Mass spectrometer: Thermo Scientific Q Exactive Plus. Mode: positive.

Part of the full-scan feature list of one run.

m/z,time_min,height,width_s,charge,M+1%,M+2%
242.085,4.41,5.3e5,4,-,-,-
86.097,4.43,1.1e6,25,1,7,-
346.197,4.43,6.6e5,4,-,-,-
146.118,4.44,6.9e5,6,-,-,-
345.131,4.45,2.5e6,4,1,13,-
294.145,4.45,2.3e6,5,1,17,-
261.131,4.47,9.1e5,5,-,-,-
405.198,4.47,6.4e5,5,1,19,-
133.086,4.47,5.3e5,5,-,-,-
261.145,4.48,1.3e6,4,1,12,-
334.140,4.48,8.2e5,4,1,17,-
288.192,4.49,1.1e6,4,1,13,-
120.081,4.49,1.0e6,6,1,10,-
166.086,4.49,6.8e5,8,1,11,-
348.177,4.51,7.6e5,11,1,15,-
113.060,4.51,5.8e5,485,-,-,-
118.065,4.52,1.2e6,5,1,9,-
330.202,4.52,9.1e5,6,1,15,-
206.095,4.52,7.5e5,4,-,-,-
409.187,4.53,4.5e6,4,1,27,3
88.076,4.53,3.0e6,41,-,-,-
146.060,4.53,2.3e6,5,1,9,-
159.092,4.53,1.9e6,5,-,-,-
132.081,4.53,1.1e6,5,-,-,-
144.081,4.53,1.1e6,5,1,9,-
130.065,4.53,1.1e6,6,-,-,-
275.110,4.54,1.4e6,4,1,10,-
332.218,4.54,6.3e5,5,1,13,-
481.276,4.54,5.4e5,3,1,25,-
332.182,4.56,1.8e6,4,1,16,-
116.071,4.56,1.7e6,12,1,5,-
457.302,4.57,5.9e5,9,-,-,-
237.124,4.60,4.1e6,5,1,13,-
267.134,4.61,2.3e6,5,1,12,-
263.143,4.61,1.5e6,4,1,11,-
290.171,4.61,7.7e5,4,1,18,-
234.088,4.63,8.6e5,4,1,11,-
181.050,4.63,5.6e5,4,-,-,-
209.139,4.64,3.0e6,8,1,9,-
284.134,4.64,5.5e5,4,-,-,-
